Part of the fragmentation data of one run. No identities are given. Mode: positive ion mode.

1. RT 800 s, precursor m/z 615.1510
(615.154, 999)
(467.110, 42)
(573.193, 14)
(269.001, 13)
(555.182, 11)
(283.053, 9)
(482.134, 8)
(286.967, 7)
(468.117, 6)
(223.087, 6)
(358.066, 5)
(452.099, 5)

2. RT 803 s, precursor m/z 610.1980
(267.007, 999)
(281.059, 619)
(221.091, 526)
(355.078, 400)
(147.070, 356)
(400.993, 259)
(268.992, 241)
(73.050, 216)
(268.007, 186)
(149.050, 159)
(326.973, 127)
(282.058, 127)
(401.993, 92)
(356.080, 81)
(265.025, 81)
(207.039, 70)
(222.093, 69)
(250.974, 65)
(285.016, 55)
(384.961, 54)
(357.079, 48)
(283.054, 41)

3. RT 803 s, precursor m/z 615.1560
(615.153, 999)
(467.109, 35)
(269.002, 16)
(286.967, 13)
(283.056, 12)
(467.086, 10)
(223.085, 8)
(147.072, 7)
(462.188, 7)
(573.182, 7)
(328.970, 7)
(446.146, 6)
(468.116, 6)
(482.126, 6)
(531.177, 6)
(555.181, 6)
(267.002, 6)
(428.108, 6)
(149.053, 6)
(221.094, 5)
(271.134, 5)
(359.075, 5)

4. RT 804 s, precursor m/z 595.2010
(406.117, 999)
(390.085, 764)
(105.074, 507)
(120.085, 455)
(103.058, 374)
(407.119, 199)
(131.053, 180)
(144.085, 148)
(305.989, 132)
(292.982, 131)
(391.090, 126)
(408.112, 111)
(364.106, 102)
(334.020, 99)
(442.140, 80)
(107.054, 74)
(448.132, 71)
(392.086, 70)
(348.038, 68)
(531.184, 63)
(293.987, 63)
(430.119, 55)

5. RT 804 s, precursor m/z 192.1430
(134.101, 999)
(120.085, 835)
(106.069, 315)
(121.092, 217)
(107.079, 203)
(148.117, 130)
(118.070, 112)
(119.076, 103)
(135.105, 89)
(122.099, 88)
(91.058, 81)
(77.042, 70)
(108.085, 56)
(159.108, 53)
(92.054, 51)
(132.085, 44)
(79.058, 42)
(149.122, 41)
(117.075, 40)
(158.101, 36)
(94.067, 34)
(133.093, 34)

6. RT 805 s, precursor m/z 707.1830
(707.184, 999)
(192.143, 32)
(512.160, 21)
(193.143, 17)
(513.153, 16)
(528.177, 13)
(514.143, 11)
(357.074, 9)
(194.151, 9)
(225.066, 9)
(390.091, 9)
(432.097, 8)
(526.170, 7)
(73.053, 7)
(429.831, 7)
(551.336, 7)
(255.240, 6)
(274.181, 6)
(458.096, 6)
(502.179, 6)
(107.089, 5)
(267.004, 5)

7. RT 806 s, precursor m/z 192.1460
(134.101, 999)
(120.085, 759)
(106.069, 407)
(121.092, 242)
(107.077, 226)
(148.117, 142)
(122.100, 121)
(118.070, 95)
(119.077, 92)
(91.058, 67)
(135.106, 66)
(132.086, 50)
(108.084, 49)
(144.084, 49)
(77.043, 45)
(158.104, 42)
(117.075, 37)
(115.060, 37)
(105.071, 37)
(133.094, 37)
(94.070, 36)

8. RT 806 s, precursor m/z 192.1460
(134.101, 999)
(120.085, 811)
(106.069, 368)
(121.091, 247)
(107.078, 195)
(148.118, 136)
(135.106, 136)
(122.101, 117)
(118.070, 93)
(119.077, 88)
(91.057, 71)
(77.042, 57)
(149.122, 51)
(94.069, 48)
(117.067, 47)
(159.109, 45)
(132.084, 44)
(108.086, 41)
(115.058, 40)
(158.102, 40)

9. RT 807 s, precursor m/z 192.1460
(134.101, 999)
(120.085, 845)
(106.069, 306)
(121.091, 281)
(107.077, 217)
(148.117, 179)
(122.099, 137)
(77.043, 98)
(135.103, 85)
(91.059, 79)
(118.070, 74)
(119.077, 74)
(158.104, 60)
(79.057, 53)
(108.083, 52)
(94.070, 51)
(159.111, 44)
(105.072, 40)
(132.082, 38)
(104.054, 35)
(133.093, 33)

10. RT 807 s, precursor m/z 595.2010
(406.117, 999)
(390.086, 731)
(105.074, 512)
(120.085, 441)
(103.058, 349)
(131.054, 181)
(407.119, 175)
(144.085, 146)
(305.990, 141)
(364.106, 114)
(408.112, 105)
(334.022, 99)
(442.141, 98)
(292.983, 92)
(107.053, 87)
(391.089, 87)
(348.035, 70)
(448.127, 67)
(392.085, 64)
(531.179, 59)
(293.989, 48)
(146.102, 45)

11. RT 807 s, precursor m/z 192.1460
(134.102, 999)
(120.085, 647)
(106.070, 330)
(121.093, 217)
(107.076, 173)
(119.077, 146)
(91.059, 142)
(148.117, 103)
(132.087, 102)
(118.070, 95)
(122.099, 82)
(135.106, 57)
(93.060, 49)
(77.043, 48)
(117.059, 42)
(108.081, 37)
(80.052, 35)
(159.109, 33)
(133.092, 32)
(92.053, 31)

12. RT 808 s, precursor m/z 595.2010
(406.117, 999)
(390.085, 828)
(105.074, 566)
(103.058, 435)
(120.085, 433)
(144.085, 206)
(131.053, 169)
(305.991, 153)
(407.119, 149)
(292.981, 126)
(391.087, 116)
(334.023, 111)
(408.114, 109)
(364.108, 103)
(107.053, 94)
(442.141, 84)
(392.084, 82)
(146.101, 74)
(149.065, 72)
(348.038, 57)
(160.119, 55)
(291.977, 54)

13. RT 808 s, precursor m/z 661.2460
(192.144, 999)
(470.111, 558)
(471.115, 122)
(193.147, 85)
(121.092, 57)
(472.110, 55)
(174.132, 48)
(122.099, 32)
(134.102, 30)

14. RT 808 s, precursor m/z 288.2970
(88.080, 999)
(106.090, 546)
(288.298, 314)
(70.067, 289)
(102.095, 161)
(222.941, 116)
(134.999, 89)
(192.987, 47)
(202.979, 46)
(248.994, 46)
(270.300, 45)
(271.293, 42)
(86.064, 42)
(269.097, 41)
(93.076, 38)
(150.081, 33)
(145.064, 33)
(151.126, 33)
(223.161, 32)
(90.088, 31)
(171.058, 31)
(194.981, 31)

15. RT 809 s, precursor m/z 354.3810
(354.383, 999)
(186.191, 711)
(88.079, 215)
(102.096, 116)
(187.193, 67)
(116.113, 45)
(166.992, 34)
(86.065, 31)
(74.065, 30)
(73.055, 26)
(250.979, 22)

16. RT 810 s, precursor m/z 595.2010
(406.116, 999)
(390.085, 782)
(105.074, 528)
(103.058, 411)
(120.085, 372)
(407.120, 187)
(131.054, 171)
(305.988, 162)
(144.085, 152)
(364.105, 132)
(292.980, 129)
(442.140, 120)
(408.115, 102)
(391.089, 101)
(392.090, 85)
(334.020, 81)
(348.037, 75)
(448.127, 68)
(107.054, 67)
(430.115, 67)
(293.984, 66)
(160.118, 62)

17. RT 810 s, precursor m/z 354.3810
(186.191, 999)
(354.383, 851)
(102.096, 214)
(88.080, 163)
(116.110, 109)
(186.226, 86)
(73.050, 85)
(267.005, 74)
(285.907, 73)
(165.983, 71)
(95.090, 68)
(85.050, 62)
(109.104, 59)
(97.050, 52)
(252.973, 47)
(81.074, 46)
(166.991, 46)
(187.197, 45)
(203.187, 44)
(90.085, 40)
(93.071, 37)
(256.268, 37)

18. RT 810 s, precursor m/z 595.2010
(406.118, 999)
(390.086, 807)
(105.074, 583)
(120.085, 492)
(103.058, 485)
(144.085, 206)
(131.053, 206)
(391.086, 166)
(305.990, 157)
(407.118, 155)
(107.052, 146)
(292.982, 131)
(364.103, 119)
(408.109, 109)
(160.116, 100)
(334.022, 91)
(392.087, 90)
(442.140, 82)
(348.039, 77)
(448.128, 68)
(430.120, 63)
(293.986, 62)

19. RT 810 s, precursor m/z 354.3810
(354.381, 999)
(186.191, 767)
(88.079, 191)
(102.096, 135)
(267.005, 126)
(250.977, 119)
(187.193, 104)
(96.088, 77)
(130.067, 61)
(252.951, 56)
(139.113, 56)
(73.042, 50)
(186.221, 43)
(97.051, 38)
(74.063, 37)
(312.992, 36)
(89.081, 36)
(165.977, 36)
(341.299, 35)
(242.257, 34)
(140.976, 30)
(119.085, 30)

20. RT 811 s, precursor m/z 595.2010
(406.118, 999)
(390.087, 685)
(105.074, 494)
(120.085, 466)
(103.058, 433)
(131.054, 233)
(144.087, 187)
(305.990, 164)
(391.087, 152)
(407.122, 146)
(334.023, 134)
(392.081, 131)
(408.115, 118)
(364.104, 116)
(292.980, 112)
(348.041, 99)
(192.144, 96)
(442.143, 89)
(432.134, 80)
(107.054, 67)
(310.315, 66)
(531.181, 63)

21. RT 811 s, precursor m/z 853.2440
(853.247, 999)
(267.007, 16)
(343.023, 16)
(268.998, 15)
(357.077, 14)
(341.024, 14)
(356.080, 12)
(282.062, 11)
(283.058, 11)
(281.055, 11)
(207.037, 10)
(409.397, 9)
(269.989, 9)
(268.007, 8)
(200.164, 7)
(224.066, 7)
(147.072, 7)
(216.148, 6)
(209.029, 6)
(408.391, 6)
(359.070, 6)
(358.072, 5)

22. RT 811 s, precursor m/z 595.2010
(406.117, 999)
(390.085, 866)
(105.073, 568)
(120.086, 489)
(103.058, 436)
(131.054, 235)
(391.088, 203)
(407.121, 187)
(144.085, 176)
(305.989, 159)
(364.103, 149)
(292.980, 125)
(442.145, 111)
(334.021, 105)
(192.143, 97)
(408.114, 93)
(430.120, 93)
(320.004, 91)
(348.041, 91)
(392.091, 83)
(160.120, 77)
(107.053, 76)

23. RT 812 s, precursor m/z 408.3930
(240.239, 999)
(380.397, 473)
(212.243, 181)
(212.206, 168)
(254.255, 135)
(241.242, 126)
(381.401, 115)
(230.254, 95)
(408.394, 59)
(114.059, 36)
(86.065, 35)
(213.247, 32)

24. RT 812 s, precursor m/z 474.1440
(406.117, 999)
(407.120, 205)
(408.116, 136)
(364.107, 90)
(390.087, 89)
(388.106, 87)
(266.977, 77)
(292.983, 54)
(306.997, 47)
(224.967, 44)
(305.988, 42)
(293.986, 38)
(141.983, 32)

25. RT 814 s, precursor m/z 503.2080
(446.148, 999)
(462.180, 250)
(305.989, 242)
(292.979, 208)
(447.153, 186)
(390.084, 128)
(420.168, 111)
(348.042, 106)
(404.099, 94)
(469.220, 93)
(291.973, 88)
(448.150, 77)
(293.987, 76)
(376.068, 67)
(503.207, 63)
(362.054, 63)
(252.962, 59)
(334.023, 52)
(320.006, 51)
(463.179, 47)
(251.951, 41)
(306.994, 40)

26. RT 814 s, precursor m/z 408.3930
(240.238, 999)
(380.398, 478)
(212.244, 276)
(212.208, 195)
(254.254, 162)
(241.242, 121)
(381.395, 100)
(408.387, 81)
(230.253, 76)
(256.239, 65)

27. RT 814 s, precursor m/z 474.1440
(406.117, 999)
(407.119, 184)
(390.089, 108)
(408.116, 105)
(364.104, 96)
(388.104, 61)
(266.979, 60)
(306.997, 51)
(305.990, 49)
(292.984, 39)
(224.968, 30)

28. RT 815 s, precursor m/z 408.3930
(240.239, 999)
(380.397, 450)
(212.245, 265)
(212.209, 224)
(241.242, 176)
(254.254, 159)
(381.403, 106)
(143.976, 88)
(226.963, 77)
(98.009, 73)
(366.176, 70)
(72.049, 68)
(194.105, 63)
(141.982, 62)
(231.258, 60)
(230.253, 60)
(100.002, 58)
(159.111, 54)
(365.180, 49)
(268.273, 47)
(142.984, 42)
(228.953, 39)

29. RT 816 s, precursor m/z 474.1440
(406.117, 999)
(407.121, 177)
(408.115, 104)
(390.086, 92)
(388.106, 68)
(266.978, 61)
(364.104, 61)
(141.982, 49)
(292.986, 45)
(305.990, 40)
(224.967, 36)
(306.994, 36)
(69.037, 31)

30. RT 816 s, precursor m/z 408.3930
(240.237, 999)
(380.393, 477)
(212.205, 245)
(381.405, 185)
(212.243, 174)
(230.255, 153)
(141.980, 136)
(143.982, 101)
(86.064, 96)
(292.991, 90)
(130.091, 71)
(241.243, 70)
(72.048, 61)
(367.179, 61)
(390.109, 56)
(99.014, 53)
(225.970, 53)
(98.009, 49)
(250.967, 48)
(162.127, 46)
(257.240, 45)
(266.978, 45)

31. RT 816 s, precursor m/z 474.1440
(406.117, 999)
(407.120, 213)
(408.116, 150)
(390.085, 110)
(364.104, 78)
(388.107, 67)
(69.035, 40)
(292.980, 38)
(266.981, 37)
(320.004, 35)
(306.996, 33)
(305.990, 31)
(391.089, 30)

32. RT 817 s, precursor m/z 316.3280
(88.080, 999)
(316.332, 840)
(106.089, 601)
(70.069, 273)
(298.316, 263)
(102.095, 221)
(238.216, 153)
(85.105, 149)
(140.051, 107)
(254.292, 96)
(156.081, 92)
(95.085, 76)
(79.058, 74)
(163.077, 72)
(214.137, 72)
(141.078, 68)
(86.073, 66)
(89.086, 64)
(173.118, 62)
(270.287, 62)
(138.093, 60)
(136.102, 58)

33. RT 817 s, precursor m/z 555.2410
(446.149, 999)
(447.152, 214)
(305.989, 171)
(292.982, 167)
(448.146, 101)
(348.037, 92)
(334.022, 83)
(376.065, 77)
(362.053, 72)
(390.086, 70)
(293.984, 61)
(514.079, 58)
(513.086, 56)
(252.964, 53)
(291.973, 51)
(404.099, 42)
(428.136, 39)
(306.995, 33)

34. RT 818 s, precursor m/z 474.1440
(406.116, 999)
(407.118, 190)
(408.115, 112)
(390.088, 108)
(388.107, 79)
(364.105, 72)
(266.979, 52)
(305.991, 45)
(292.981, 41)
(69.037, 38)
(306.997, 34)
(141.983, 33)

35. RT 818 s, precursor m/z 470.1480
(406.114, 999)
(470.148, 654)
(116.055, 184)
(292.983, 156)
(390.085, 139)
(364.108, 91)
(88.079, 89)
(270.247, 89)
(388.100, 89)
(291.975, 87)
(305.997, 87)
(247.199, 82)
(452.343, 82)
(141.975, 76)
(197.947, 73)
(95.092, 59)
(290.999, 57)
(320.011, 54)
(122.095, 50)
(360.082, 50)
(210.001, 49)
(143.084, 47)

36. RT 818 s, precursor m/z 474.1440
(406.116, 999)
(407.119, 186)
(408.115, 122)
(390.088, 98)
(364.106, 83)
(266.980, 69)
(388.101, 60)
(292.982, 49)
(69.038, 41)
(305.989, 37)

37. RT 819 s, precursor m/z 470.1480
(406.115, 999)
(470.146, 900)
(388.091, 164)
(388.114, 105)
(364.103, 104)
(390.098, 87)
(291.009, 85)
(172.121, 78)
(266.980, 76)
(224.967, 74)
(88.079, 70)
(247.186, 70)
(141.983, 65)
(306.989, 65)
(286.242, 58)
(169.970, 58)
(200.117, 58)
(208.992, 55)
(93.072, 54)
(305.993, 53)
(327.317, 51)
(348.039, 49)

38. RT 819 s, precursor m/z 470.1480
(406.115, 999)
(470.146, 782)
(283.262, 86)
(390.085, 81)
(320.004, 80)
(388.103, 79)
(292.976, 71)
(99.947, 68)
(107.087, 67)
(293.987, 57)
(364.095, 57)
(197.951, 55)
(306.998, 51)
(172.121, 49)
(262.893, 48)
(252.966, 44)
(116.058, 42)
(269.202, 42)
(141.974, 41)
(247.182, 40)
(305.989, 40)
(229.913, 37)

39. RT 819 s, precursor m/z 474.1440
(406.116, 999)
(407.120, 227)
(390.088, 109)
(408.114, 109)
(364.105, 90)
(388.103, 84)
(292.984, 53)
(305.990, 48)
(266.979, 45)
(69.036, 36)
(306.997, 32)
(141.983, 30)

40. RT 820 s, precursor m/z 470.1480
(406.116, 999)
(470.144, 858)
(390.089, 216)
(266.975, 164)
(364.101, 143)
(228.910, 121)
(292.985, 103)
(388.120, 90)
(305.983, 83)
(172.120, 79)
(433.957, 74)
(69.039, 69)
(388.099, 59)
(131.090, 58)
(306.989, 57)
(303.967, 55)
(252.962, 53)
(267.128, 52)
(440.310, 49)
(184.004, 46)
(261.899, 44)
(88.946, 43)

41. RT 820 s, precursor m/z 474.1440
(406.117, 999)
(407.120, 205)
(408.114, 133)
(390.086, 108)
(364.106, 99)
(388.106, 70)
(292.984, 59)
(141.983, 48)
(266.979, 46)
(305.988, 46)
(306.997, 36)
(224.967, 34)
(320.002, 30)

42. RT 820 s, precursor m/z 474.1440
(406.118, 999)
(407.120, 233)
(408.114, 137)
(390.087, 100)
(364.107, 83)
(388.106, 73)
(266.977, 59)
(292.982, 53)
(141.983, 41)
(305.990, 40)
(306.997, 35)
(183.994, 33)
(224.967, 32)

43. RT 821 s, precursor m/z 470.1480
(406.117, 999)
(470.146, 197)
(388.108, 119)
(266.981, 69)
(390.067, 64)
(366.338, 60)
(197.948, 59)
(69.039, 49)
(390.100, 47)
(334.020, 40)
(261.899, 40)
(172.122, 35)
(364.111, 33)
(183.991, 33)
(263.889, 31)

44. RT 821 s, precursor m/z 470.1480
(406.117, 999)
(266.974, 80)
(248.965, 74)
(292.985, 69)
(390.086, 67)
(470.153, 63)
(291.970, 57)
(224.967, 51)
(334.012, 42)
(364.097, 39)
(261.892, 39)
(252.962, 34)
(263.896, 34)
(305.984, 31)
(306.998, 31)

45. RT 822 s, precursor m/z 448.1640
(448.165, 999)
(141.983, 190)
(406.150, 187)
(266.978, 177)
(224.968, 98)
(306.997, 83)
(248.969, 72)
(183.994, 67)
(320.005, 64)
(430.154, 57)
(165.982, 45)
(223.005, 32)
(235.007, 28)
(406.110, 27)
(98.010, 25)
(268.974, 25)
(291.001, 24)
(321.012, 23)
(264.987, 22)
(407.152, 20)
(143.979, 18)
(408.151, 17)

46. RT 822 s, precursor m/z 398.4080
(230.254, 999)
(212.244, 243)
(231.258, 105)
(213.190, 94)
(95.090, 40)

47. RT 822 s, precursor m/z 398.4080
(230.255, 999)
(212.243, 224)
(231.257, 133)
(213.190, 126)
(213.244, 70)
(95.089, 46)

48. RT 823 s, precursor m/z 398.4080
(230.255, 999)
(212.243, 260)
(231.258, 156)
(213.193, 77)
(95.089, 64)
(213.248, 36)
(161.137, 34)

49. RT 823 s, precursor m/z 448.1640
(448.165, 999)
(406.115, 184)
(266.981, 177)
(141.983, 170)
(406.156, 135)
(306.996, 129)
(224.967, 85)
(320.008, 78)
(248.970, 71)
(407.119, 57)
(183.993, 51)
(165.985, 50)
(277.992, 48)
(430.155, 44)
(292.979, 43)
(390.084, 43)
(235.006, 41)
(98.010, 40)
(268.975, 37)
(264.985, 32)
(388.102, 31)
(305.990, 30)

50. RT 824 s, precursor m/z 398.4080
(230.255, 999)
(212.244, 267)
(231.257, 144)
(213.191, 108)
(95.089, 69)
(147.120, 47)
(107.092, 33)
(212.210, 31)

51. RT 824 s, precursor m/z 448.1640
(448.166, 999)
(406.121, 244)
(266.980, 194)
(141.982, 157)
(306.996, 112)
(406.150, 90)
(224.968, 90)
(430.154, 77)
(407.123, 74)
(320.004, 72)
(183.994, 66)
(165.982, 61)
(248.966, 56)
(235.006, 55)
(432.137, 43)
(364.107, 37)
(264.987, 36)
(388.102, 34)
(291.973, 33)
(182.984, 30)
(291.006, 25)
(95.092, 25)

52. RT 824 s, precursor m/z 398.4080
(230.254, 999)
(212.242, 311)
(213.191, 131)
(231.258, 107)
(95.089, 66)
(81.072, 38)
(135.122, 36)
(109.104, 33)
(85.104, 31)

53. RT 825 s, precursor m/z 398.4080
(230.254, 999)
(212.243, 373)
(213.190, 130)
(231.260, 95)
(147.125, 94)
(81.072, 79)
(162.134, 68)
(105.074, 63)
(380.387, 54)
(129.061, 53)
(232.259, 49)
(133.107, 48)
(95.089, 45)
(135.125, 42)
(175.150, 34)
(258.099, 32)
(109.106, 31)
(119.093, 30)

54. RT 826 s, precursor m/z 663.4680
(495.277, 999)
(439.214, 827)
(383.149, 582)
(327.086, 319)
(496.280, 283)
(440.217, 189)
(551.340, 105)
(384.152, 93)
(328.089, 37)

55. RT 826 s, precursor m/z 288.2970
(88.080, 999)
(106.091, 673)
(70.070, 328)
(162.036, 72)
(103.100, 69)
(141.983, 69)
(88.102, 66)
(205.026, 60)
(107.089, 50)
(238.968, 49)
(205.075, 47)
(189.072, 46)
(152.067, 44)
(228.186, 44)
(140.053, 42)
(270.302, 42)
(142.989, 41)
(122.062, 40)
(216.995, 40)
(98.965, 35)
(178.968, 34)
(135.002, 33)

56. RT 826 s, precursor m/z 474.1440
(406.117, 999)
(407.120, 232)
(390.087, 140)
(408.117, 112)
(364.109, 100)
(388.104, 89)
(266.980, 55)
(392.093, 49)
(69.037, 46)
(334.019, 42)
(141.984, 40)
(305.989, 40)
(293.990, 35)
(292.982, 34)

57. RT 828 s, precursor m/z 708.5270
(495.277, 999)
(439.213, 561)
(496.281, 305)
(551.341, 275)
(383.149, 246)
(440.216, 126)
(552.344, 98)
(327.086, 79)
(607.407, 67)
(384.152, 42)
(497.284, 39)

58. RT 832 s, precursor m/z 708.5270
(495.277, 999)
(439.213, 598)
(496.281, 329)
(551.341, 297)
(383.150, 257)
(440.217, 134)
(552.343, 113)
(327.086, 90)
(607.406, 78)
(384.154, 46)
(497.285, 38)

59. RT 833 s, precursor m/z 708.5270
(495.277, 999)
(439.214, 540)
(496.280, 322)
(551.341, 305)
(383.150, 246)
(440.216, 141)
(552.344, 106)
(327.086, 88)
(607.404, 74)
(384.154, 39)
(497.285, 34)

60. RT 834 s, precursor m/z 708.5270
(495.277, 999)
(439.213, 576)
(496.281, 332)
(551.342, 305)
(383.149, 245)
(440.216, 137)
(552.345, 99)
(327.086, 91)
(607.404, 70)
(384.153, 39)
(497.287, 37)
(608.407, 31)

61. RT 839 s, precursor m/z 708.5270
(495.277, 999)
(439.213, 586)
(551.340, 313)
(496.280, 298)
(383.149, 266)
(440.216, 142)
(552.343, 95)
(327.086, 83)
(607.406, 74)
(384.151, 46)

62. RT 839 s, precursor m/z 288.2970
(88.079, 999)
(106.091, 873)
(70.072, 234)
(102.095, 187)
(85.105, 130)
(271.282, 96)
(266.999, 94)
(226.267, 92)
(70.066, 89)
(80.991, 86)
(154.122, 80)
(135.080, 78)
(88.119, 75)
(244.280, 75)
(161.076, 69)
(178.971, 65)
(110.022, 54)
(72.089, 52)
(107.081, 52)
(223.004, 52)
(159.076, 50)
(179.996, 46)

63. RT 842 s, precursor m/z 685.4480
(685.450, 999)
(237.143, 34)
(131.090, 29)
(121.020, 28)
(465.447, 28)
(96.085, 26)
(241.184, 26)
(174.139, 25)
(229.113, 25)
(379.259, 24)
(136.120, 21)
(553.192, 21)
(669.602, 21)
(136.084, 20)
(416.111, 20)
(432.269, 19)
(83.088, 18)
(423.324, 18)
(512.189, 18)
(581.271, 17)
(123.118, 16)
(104.987, 16)
